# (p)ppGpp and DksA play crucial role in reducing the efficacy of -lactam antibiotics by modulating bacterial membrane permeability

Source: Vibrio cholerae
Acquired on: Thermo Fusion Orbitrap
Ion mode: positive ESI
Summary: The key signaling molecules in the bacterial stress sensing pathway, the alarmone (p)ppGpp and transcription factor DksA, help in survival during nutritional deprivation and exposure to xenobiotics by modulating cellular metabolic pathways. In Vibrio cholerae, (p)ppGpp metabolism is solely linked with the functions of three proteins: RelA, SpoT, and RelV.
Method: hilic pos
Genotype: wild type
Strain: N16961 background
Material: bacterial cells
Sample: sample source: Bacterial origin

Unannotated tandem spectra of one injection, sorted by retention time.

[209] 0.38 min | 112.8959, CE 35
73.013 143
84.081 140
112.896 999

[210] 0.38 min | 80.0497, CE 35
53.039 88
80.050 999

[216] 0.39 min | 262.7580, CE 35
50.812 31
59.049 102
75.635 31
78.693 33
112.896 999
114.893 451
118.507 32
119.711 32
158.551 31
242.671 35

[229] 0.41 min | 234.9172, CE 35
57.034 349
59.050 478
74.022 310
83.890 278
101.060 799
124.903 267
136.940 999
144.926 250

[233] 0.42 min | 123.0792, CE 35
60.905 271
80.050 999
82.053 945
96.044 315

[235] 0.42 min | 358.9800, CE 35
59.991 147
73.912 86
74.890 87
88.022 438
110.998 82
112.896 164
116.053 999
194.097 81
229.973 164
358.982 462

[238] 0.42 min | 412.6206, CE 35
52.892 73
87.091 73
112.896 999
114.894 575
180.916 95
262.758 108
264.756 77
298.340 75
309.990 75
368.669 73

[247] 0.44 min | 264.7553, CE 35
55.054 95
57.068 98
64.894 105
97.870 114
112.896 775
114.894 999
116.891 245
147.878 92

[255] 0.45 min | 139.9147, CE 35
51.046 765
52.072 640
63.934 716
69.034 999
78.883 777

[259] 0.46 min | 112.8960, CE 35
69.045 148
107.062 122
112.896 999

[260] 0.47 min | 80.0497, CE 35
53.039 80
80.050 999

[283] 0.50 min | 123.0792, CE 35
50.906 196
51.980 204
80.050 999
82.053 879
92.987 215
108.069 218

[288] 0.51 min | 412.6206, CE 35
60.002 96
70.071 81
79.089 79
83.058 77
86.909 77
100.004 76
112.896 999
114.893 751
262.760 98
312.788 97

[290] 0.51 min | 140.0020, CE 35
65.353 519
69.034 999
74.507 548
78.409 643
81.715 648
89.253 615
98.920 529
101.398 671
104.364 585
119.829 579

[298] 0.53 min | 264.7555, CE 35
69.933 123
74.038 104
112.896 759
114.894 999
116.891 175

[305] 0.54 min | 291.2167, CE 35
57.034 999
59.049 878
86.097 686
112.896 733
114.894 947
119.864 645
123.913 660
193.118 604
251.255 679
279.116 687

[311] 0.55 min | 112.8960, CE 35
52.725 117
53.502 101
58.344 111
60.824 102
72.951 99
100.361 117
112.896 999

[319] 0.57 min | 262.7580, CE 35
59.049 78
100.851 31
112.896 999
114.893 581
127.018 33
183.981 32

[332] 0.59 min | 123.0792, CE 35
80.050 839
82.053 999
96.045 318

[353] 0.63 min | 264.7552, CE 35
51.972 80
78.058 96
112.896 729
114.894 999
116.891 139
116.954 80
126.936 84
139.873 83
142.902 90
167.107 92

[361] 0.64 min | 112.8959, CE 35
62.824 114
72.861 110
85.843 127
112.896 999

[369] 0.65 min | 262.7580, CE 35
59.049 66
61.045 29
71.086 31
88.936 29
112.896 999
114.893 487
115.849 32
212.106 34

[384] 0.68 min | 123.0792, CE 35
80.050 878
82.053 999
89.100 333

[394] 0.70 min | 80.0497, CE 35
53.039 15
80.050 999

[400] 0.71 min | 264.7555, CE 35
103.114 100
104.040 106
112.896 631
114.894 999
116.891 308
174.213 102
197.045 95
204.181 95
248.820 98
249.166 99

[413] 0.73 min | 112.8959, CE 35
56.965 106
70.065 117
99.861 114
112.896 999

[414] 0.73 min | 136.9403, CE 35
69.000 675
81.070 999

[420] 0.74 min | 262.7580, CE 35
57.070 47
59.049 97
69.913 33
71.086 31
103.973 33
112.896 999
114.894 456
123.082 35
132.897 38
188.984 38

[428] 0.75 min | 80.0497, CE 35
53.039 13
80.050 999

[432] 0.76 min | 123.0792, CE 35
62.997 258
80.050 999
82.053 792

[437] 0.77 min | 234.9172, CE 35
59.049 441
65.939 227
101.060 709
136.940 999

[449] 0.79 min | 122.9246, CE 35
80.050 999
80.052 263
82.053 552
96.941 256

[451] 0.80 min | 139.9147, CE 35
51.700 386
69.034 999
74.105 455
78.785 431
83.400 409
85.369 429
110.763 409
117.618 470
129.607 457

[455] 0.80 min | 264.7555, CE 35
112.896 790
114.893 999
116.891 236
124.940 122
165.965 111
221.184 104

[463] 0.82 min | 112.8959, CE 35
59.381 106
66.261 98
86.641 117
112.896 999

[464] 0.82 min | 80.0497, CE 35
53.039 75
80.050 999

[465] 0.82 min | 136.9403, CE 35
81.070 999

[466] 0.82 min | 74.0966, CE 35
70.508 14
74.097 999

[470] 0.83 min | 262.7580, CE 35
57.070 40
59.049 79
103.002 40
112.896 999
114.893 489
203.168 40
217.792 36

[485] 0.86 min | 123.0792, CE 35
67.886 330
80.050 961
82.053 999
91.040 309
96.045 376
112.153 325

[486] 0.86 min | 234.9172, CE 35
57.034 512
59.049 611
101.060 991
136.940 999

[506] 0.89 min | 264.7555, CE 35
55.030 814
65.268 811
82.861 672
91.703 754
93.496 720
95.889 741
96.538 923
106.475 765
112.194 701
196.415 999

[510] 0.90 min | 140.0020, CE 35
68.021 874
69.034 999
74.916 835
75.007 739

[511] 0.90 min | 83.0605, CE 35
51.998 374
62.977 352
71.403 358
83.061 999

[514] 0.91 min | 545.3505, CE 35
59.061 999

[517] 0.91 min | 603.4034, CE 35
59.061 999
69.070 25
95.086 35
545.352 180

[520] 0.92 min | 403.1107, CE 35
54.065 39
264.707 40
282.866 49
350.030 42
403.112 999

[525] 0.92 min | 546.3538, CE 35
59.061 999
60.064 48

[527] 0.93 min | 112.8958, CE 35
52.039 858
56.140 838
59.447 919
60.885 893
61.292 999
68.336 807
80.183 831

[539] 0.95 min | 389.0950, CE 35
50.509 541
51.326 573
54.206 547
61.391 558
75.213 550
113.817 665
206.627 625
210.039 678
268.342 772
389.096 999

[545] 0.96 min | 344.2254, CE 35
106.037 553
122.944 628
129.103 578
139.908 740
149.978 769
149.993 999
150.001 804

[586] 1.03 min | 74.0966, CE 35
50.810 40
50.836 31
51.332 33
51.351 33
52.931 28
53.676 27
74.097 999

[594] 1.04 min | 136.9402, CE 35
69.085 742
81.070 999
132.932 719

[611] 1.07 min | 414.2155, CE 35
119.086 6
414.217 999

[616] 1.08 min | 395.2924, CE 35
57.070 49
58.074 22
210.133 25
294.190 22
295.193 24
303.191 43
304.194 50
377.265 285
378.268 999

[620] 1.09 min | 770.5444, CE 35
293.187 28
294.191 27
302.188 43
303.191 45
376.262 647
377.265 999
378.268 491
393.288 31
394.291 49
395.294 25

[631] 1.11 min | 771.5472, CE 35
294.190 26
302.187 31
303.191 47
304.194 30
376.261 483
377.264 999
378.267 879
379.270 324
394.291 49
395.295 42

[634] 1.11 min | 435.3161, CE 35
59.061 999
60.058 25
60.064 75
119.086 23
435.317 45

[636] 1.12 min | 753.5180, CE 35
57.070 27
209.129 33
292.203 27
293.187 33
294.191 34
302.187 63
303.191 75
376.261 658
377.264 999
378.267 487

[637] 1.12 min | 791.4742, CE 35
414.217 488
415.220 741
416.216 999

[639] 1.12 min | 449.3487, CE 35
74.097 999
376.261 59
449.350 60

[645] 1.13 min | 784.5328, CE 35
292.203 60
293.188 26
302.187 43
308.198 41
374.245 44
376.261 999
377.264 30
392.256 161
393.287 46

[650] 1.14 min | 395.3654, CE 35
57.070 32
295.193 23
303.191 24
304.194 49
377.264 45
378.268 999

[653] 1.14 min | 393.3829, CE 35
57.070 39
209.129 46
275.177 31
292.203 39
293.187 42
302.188 84
376.261 999
377.264 35

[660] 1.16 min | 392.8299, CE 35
57.070 29
209.129 45
275.177 31
292.203 37
293.187 44
302.188 86
376.261 999

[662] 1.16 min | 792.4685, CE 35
57.070 21
89.060 91
133.086 38
414.217 188
415.220 427
416.216 999
417.219 809
603.536 30

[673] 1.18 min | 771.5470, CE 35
89.060 23
302.188 26
303.191 30
376.261 478
377.264 999
378.267 858
379.269 340
393.288 26
394.292 45
395.295 50

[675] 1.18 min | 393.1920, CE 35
57.070 30
209.129 44
275.177 30
292.203 36
293.187 44
302.188 84
376.261 999

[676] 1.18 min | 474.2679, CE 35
59.061 999
60.058 24
60.064 55

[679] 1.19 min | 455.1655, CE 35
57.070 120
59.061 96
89.060 250
133.086 75
145.014 72
269.238 72
307.032 80
349.866 74
376.260 103
455.171 999

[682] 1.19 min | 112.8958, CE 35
78.892 520
84.081 572
88.891 509
112.896 999

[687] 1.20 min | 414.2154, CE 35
119.086 11
414.217 999

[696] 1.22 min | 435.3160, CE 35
59.061 999
60.058 28
60.064 67
84.081 27
435.318 29

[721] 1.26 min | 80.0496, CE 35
53.039 74
80.050 999

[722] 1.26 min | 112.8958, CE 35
53.920 184
60.044 163
112.896 999

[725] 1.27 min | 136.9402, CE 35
54.060 514
81.070 999

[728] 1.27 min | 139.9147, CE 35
69.034 999
75.021 417
126.093 442

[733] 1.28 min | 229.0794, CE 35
69.027 335
72.224 375
75.827 380
137.506 336
164.221 357
173.548 999
176.268 398
229.080 416

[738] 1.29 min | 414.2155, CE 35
59.061 9
414.217 999

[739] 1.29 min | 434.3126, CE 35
59.061 999
434.316 60

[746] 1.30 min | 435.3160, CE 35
52.983 25
59.061 999
60.064 43
85.882 26
107.965 33
112.009 26
119.956 27
376.204 32
435.319 30

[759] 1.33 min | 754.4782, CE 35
67.055 15
81.070 16
136.940 57
161.972 39
179.983 603
213.812 14
575.507 23
613.460 69
711.439 270
754.481 999

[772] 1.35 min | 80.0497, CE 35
53.039 74
80.050 999

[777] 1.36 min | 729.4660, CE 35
136.941 58
161.972 38
179.983 646
180.986 37
181.981 37
588.449 46
589.525 35
685.420 42
686.426 222
729.469 999

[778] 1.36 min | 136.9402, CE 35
52.516 351
57.366 364
59.637 359
69.772 332
70.788 373
71.611 343
81.070 999
122.494 318

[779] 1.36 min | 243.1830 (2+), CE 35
62.060 122
81.070 173
84.081 97
102.092 999
123.117 280
128.108 45
243.184 404
302.197 326
303.201 47
424.307 68

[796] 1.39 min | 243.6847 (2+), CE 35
62.060 133
81.070 169
84.081 96
102.092 999
123.117 263
226.181 76
243.685 133
302.197 333
303.201 57
424.307 64

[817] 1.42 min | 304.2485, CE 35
58.066 290
91.055 999
212.238 307
304.249 25

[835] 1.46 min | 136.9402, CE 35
58.021 667
81.070 999

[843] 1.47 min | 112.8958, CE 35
53.010 152
61.697 136
63.494 154
64.677 175
66.700 219
68.448 138
71.347 154
74.843 160
89.604 153
112.896 999

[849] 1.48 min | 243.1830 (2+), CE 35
62.060 142
62.579 93
81.070 126
84.081 108
94.930 129
102.092 999
123.117 240
175.754 94
243.183 280
302.197 224

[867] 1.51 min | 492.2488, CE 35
80.019 460
112.896 999
159.914 535
167.968 545
249.898 486
265.757 459
313.802 472
329.306 484
361.659 441
492.247 795

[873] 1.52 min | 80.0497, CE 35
53.039 19
80.050 999

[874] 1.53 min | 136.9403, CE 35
53.999 437
71.937 432
81.070 999
95.086 560
106.046 406
109.875 464
119.036 486

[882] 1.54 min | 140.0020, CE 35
52.916 487
69.034 999
97.129 431
102.082 431

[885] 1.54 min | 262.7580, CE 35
59.049 83
112.896 999
114.894 484
121.917 44
135.999 37
173.185 44
177.228 39
200.202 57
240.022 36

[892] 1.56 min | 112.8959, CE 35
62.099 112
85.523 106
89.633 109
94.999 107
112.896 999

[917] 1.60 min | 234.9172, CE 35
59.049 969
74.979 271
101.060 999
105.002 288
128.856 273
136.941 761

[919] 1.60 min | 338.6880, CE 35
104.953 67
112.896 999
114.893 766
116.891 84
279.713 79

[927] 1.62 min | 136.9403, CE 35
54.084 318
81.070 999
